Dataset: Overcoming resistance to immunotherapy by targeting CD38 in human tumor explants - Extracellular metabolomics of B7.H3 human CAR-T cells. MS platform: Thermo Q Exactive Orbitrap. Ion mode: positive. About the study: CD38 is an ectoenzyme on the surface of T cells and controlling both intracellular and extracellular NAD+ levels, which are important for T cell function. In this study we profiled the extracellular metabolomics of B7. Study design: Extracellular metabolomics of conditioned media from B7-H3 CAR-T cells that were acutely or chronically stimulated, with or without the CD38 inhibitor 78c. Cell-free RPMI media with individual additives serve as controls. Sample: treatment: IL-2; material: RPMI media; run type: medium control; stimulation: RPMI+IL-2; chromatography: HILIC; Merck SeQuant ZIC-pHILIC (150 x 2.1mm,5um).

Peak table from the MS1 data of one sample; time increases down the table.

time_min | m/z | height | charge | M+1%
6.23 | 90.066 | 8.5e5 | - | -
6.23 | 239.086 | 6.6e5 | - | -
6.23 | 216.123 | 4.5e5 | - | -
6.23 | 217.105 | 3.9e5 | - | -
6.23 | 135.003 | 3.5e5 | - | -
6.25 | 205.107 | 1.3e6 | - | -
6.25 | 147.064 | 1.0e6 | - | -
6.25 | 218.121 | 9.7e5 | - | -
6.25 | 142.065 | 7.2e5 | - | -
6.25 | 115.123 | 3.6e5 | - | -
6.25 | 192.138 | 3.1e5 | - | -
6.25 | 289.118 | 3.0e5 | - | -
6.27 | 150.051 | 2.9e6 | - | -
6.27 | 130.065 | 1.2e6 | - | -
6.27 | 190.078 | 1.1e6 | - | -
6.27 | 115.054 | 6.3e5 | - | -
6.28 | 206.095 | 9.1e5 | - | -
6.28 | 151.064 | 9.0e5 | - | -
6.28 | 133.026 | 8.7e5 | - | -
6.28 | 205.089 | 7.1e5 | - | -
6.28 | 150.047 | 5.0e5 | - | -
6.28 | 188.002 | 3.6e5 | - | -
6.28 | 104.107 | 3.1e5 | - | -
6.28 | 205.176 | 3.1e5 | - | -
6.30 | 208.118 | 2.0e6 | - | -
6.30 | 227.079 | 1.6e6 | - | -
6.30 | 150.009 | 1.1e6 | - | -
6.30 | 143.073 | 1.1e6 | - | -
6.30 | 142.123 | 4.6e5 | - | -
6.30 | 105.052 | 3.0e5 | - | -
6.32 | 409.187 | 1.6e6 | 1 | 26
6.32 | 249.061 | 1.5e6 | - | -
6.32 | 153.058 | 1.2e6 | - | -
6.32 | 160.108 | 9.5e5 | - | -
6.32 | 117.057 | 8.4e5 | - | -
6.32 | 85.029 | 6.4e5 | - | -
6.32 | 282.120 | 5.7e5 | - | -
6.32 | 189.068 | 5.5e5 | - | -
6.32 | 388.190 | 5.1e5 | - | -
6.32 | 105.001 | 4.9e5 | - | -
6.32 | 74.024 | 4.3e5 | - | -
6.32 | 157.076 | 3.7e5 | - | -
6.32 | 187.144 | 3.7e5 | - | -
6.34 | 151.058 | 3.0e6 | - | -
6.34 | 158.068 | 2.5e6 | - | -
6.34 | 170.060 | 2.5e6 | 1 | 12
6.34 | 109.063 | 2.4e6 | - | -
6.34 | 112.051 | 2.1e6 | - | -
6.34 | 151.055 | 1.5e6 | - | -
6.34 | 105.037 | 1.4e6 | - | -
6.34 | 194.023 | 1.2e6 | - | -
6.34 | 206.095 | 1.0e6 | - | -
6.34 | 160.076 | 6.8e5 | - | -
6.34 | 107.066 | 5.9e5 | - | -
6.34 | 196.097 | 4.7e5 | - | -
6.34 | 152.065 | 4.0e5 | - | -
6.34 | 155.075 | 3.6e5 | - | -
6.34 | 217.082 | 3.0e5 | - | -
6.34 | 73.076 | 2.9e5 | - | -
6.36 | 243.053 | 9.0e5 | - | -
6.36 | 115.021 | 6.1e5 | - | -
6.36 | 157.072 | 4.2e5 | - | -
6.36 | 213.087 | 3.0e5 | - | -
6.38 | 87.026 | 2.2e6 | - | -
6.38 | 150.067 | 1.3e6 | - | -
6.38 | 188.064 | 9.2e5 | - | -
6.38 | 133.027 | 9.1e5 | - | -
6.38 | 118.123 | 8.6e5 | - | -
6.38 | 133.028 | 6.4e5 | - | -
6.38 | 133.039 | 3.7e5 | - | -
6.38 | 185.065 | 3.2e5 | - | -
6.38 | 228.036 | 2.9e5 | - | -
6.38 | 158.077 | 2.9e5 | - | -
6.40 | 150.053 | 3.1e6 | - | -
6.40 | 291.116 | 1.3e6 | - | -
6.40 | 134.031 | 1.0e6 | - | -
6.40 | 346.155 | 8.4e5 | - | -
6.40 | 100.051 | 7.4e5 | - | -
6.40 | 140.044 | 7.0e5 | - | -
6.40 | 135.036 | 6.4e5 | - | -
6.40 | 166.054 | 5.9e5 | - | -
6.40 | 90.091 | 4.9e5 | - | -
6.40 | 243.113 | 4.2e5 | - | -
6.40 | 189.087 | 4.0e5 | - | -
6.40 | 205.176 | 2.9e5 | - | -
6.42 | 138.055 | 2.4e6 | - | -
6.42 | 155.069 | 2.1e6 | - | -
6.42 | 203.103 | 1.9e6 | 1 | 14
6.42 | 150.011 | 8.8e5 | - | -
6.42 | 150.109 | 8.3e5 | - | -
6.42 | 146.154 | 3.6e5 | - | -
6.42 | 142.098 | 3.2e5 | - | -
6.42 | 126.055 | 3.1e5 | - | -
6.42 | 75.026 | 3.0e5 | - | -
6.44 | 188.082 | 8.0e5 | - | -
6.44 | 150.068 | 7.6e5 | - | -
6.44 | 241.082 | 6.2e5 | - | -
6.44 | 203.139 | 5.0e5 | - | -
6.44 | 169.076 | 3.1e5 | - | -
6.46 | 150.072 | 4.5e5 | - | -
6.46 | 112.087 | 4.0e5 | - | -
6.48 | 118.123 | 1.3e6 | - | -
6.48 | 213.124 | 6.7e5 | - | -
6.48 | 373.113 | 6.6e5 | - | -
6.50 | 374.109 | 1.1e6 | 1 | 9
6.50 | 236.078 | 5.6e5 | - | -
6.50 | 199.064 | 4.9e5 | - | -
6.50 | 252.113 | 3.4e5 | - | -
6.51 | 130.050 | 2.9e6 | - | -
6.51 | 238.109 | 7.8e5 | - | -
6.53 | 253.109 | 1.2e6 | - | -
6.53 | 275.091 | 7.9e5 | - | -
6.53 | 221.113 | 4.1e5 | - | -
6.55 | 90.055 | 1.0e6 | - | -
6.55 | 270.136 | 8.4e5 | - | -
6.55 | 175.087 | 4.9e5 | - | -
6.57 | 266.075 | 2.6e6 | 1 | 12
6.57 | 487.179 | 2.3e6 | 1 | 20
6.57 | 204.087 | 1.5e6 | - | -
6.57 | 178.123 | 1.0e6 | 1 | 15
6.57 | 222.097 | 7.6e5 | - | -
6.57 | 374.136 | 3.8e5 | - | -
6.57 | 282.049 | 3.8e5 | - | -
6.59 | 213.099 | 1.7e6 | - | -
6.59 | 186.076 | 8.2e5 | - | -
6.59 | 111.055 | 4.4e5 | - | -
6.59 | 130.061 | 4.3e5 | - | -
6.59 | 334.178 | 3.1e5 | - | -
6.61 | 159.077 | 1.3e6 | 1 | 10
6.61 | 250.051 | 4.3e5 | - | -
6.61 | 224.113 | 3.5e5 | - | -
6.61 | 113.048 | 3.3e5 | - | -
6.61 | 348.067 | 3.2e5 | - | -
6.63 | 234.077 | 2.6e6 | - | -
6.63 | 239.139 | 2.2e6 | - | -
6.63 | 228.196 | 1.1e6 | 1 | 16
6.63 | 269.124 | 8.0e5 | - | -
6.63 | 232.082 | 6.3e5 | - | -
6.63 | 302.152 | 3.5e5 | - | -
6.65 | 141.066 | 1.7e6 | - | -
6.65 | 214.091 | 1.1e6 | - | -
6.65 | 203.082 | 9.5e5 | - | -
6.65 | 230.102 | 6.9e5 | - | -
6.65 | 178.108 | 6.1e5 | - | -
6.65 | 202.180 | 4.9e5 | - | -
6.65 | 205.132 | 4.3e5 | - | -
6.65 | 283.123 | 4.2e5 | - | -
6.65 | 128.107 | 4.1e5 | - | -
6.65 | 155.107 | 3.8e5 | - | -
6.65 | 158.129 | 3.0e5 | - | -
6.67 | 160.097 | 9.6e5 | - | -
6.69 | 149.024 | 7.9e5 | - | -
6.69 | 166.108 | 6.0e5 | - | -
6.69 | 168.139 | 5.0e5 | - | -
6.71 | 171.149 | 3.4e5 | - | -
6.73 | 177.087 | 9.9e5 | - | -
6.73 | 232.108 | 3.0e5 | - | -
6.76 | 286.105 | 6.4e5 | - | -
6.76 | 261.121 | 6.0e5 | - | -
6.76 | 314.107 | 6.0e5 | - | -
6.76 | 236.055 | 4.5e5 | 1 | 19
6.76 | 222.088 | 3.9e5 | - | -
6.76 | 102.091 | 3.7e5 | - | -
6.76 | 245.066 | 3.4e5 | - | -
6.76 | 240.142 | 3.3e5 | - | -
6.76 | 166.098 | 3.3e5 | - | -
6.78 | 172.133 | 2.5e6 | 1 | 12
6.78 | 114.092 | 1.6e6 | - | -
6.78 | 313.115 | 1.6e6 | 1 | 16
6.78 | 205.104 | 9.0e5 | - | -
6.78 | 154.086 | 5.4e5 | - | -
6.78 | 243.060 | 4.9e5 | - | -
6.78 | 171.077 | 4.9e5 | - | -
6.78 | 145.072 | 4.1e5 | - | -
6.80 | 134.081 | 7.0e5 | - | -
6.80 | 276.090 | 7.0e5 | - | -
6.82 | 200.053 | 7.6e5 | - | -
6.82 | 267.059 | 4.8e5 | - | -
6.82 | 109.101 | 4.4e5 | - | -
6.82 | 133.072 | 3.9e5 | - | -
6.82 | 279.159 | 3.2e5 | - | -
6.84 | 158.154 | 1.7e6 | - | -
6.84 | 237.087 | 1.1e6 | - | -
6.84 | 263.076 | 7.1e5 | - | -
6.84 | 146.045 | 5.2e5 | - | -
6.86 | 509.219 | 9.6e5 | 1 | 22
6.86 | 86.060 | 4.4e5 | - | -
6.88 | 186.160 | 1.4e6 | 1 | 11
6.88 | 267.145 | 5.9e5 | - | -
6.90 | 74.024 | 1.4e6 | - | -
6.90 | 203.139 | 1.1e6 | - | -
6.90 | 185.092 | 6.6e5 | - | -
6.90 | 199.058 | 4.4e5 | - | -
6.90 | 146.165 | 4.3e5 | - | -
6.92 | 158.081 | 2.9e6 | 1 | 9
6.92 | 162.076 | 4.0e5 | - | -
6.94 | 144.982 | 1.3e6 | - | -
6.94 | 198.074 | 3.9e5 | - | -
6.94 | 84.081 | 3.4e5 | - | -
6.98 | 158.118 | 2.4e6 | 1 | 10
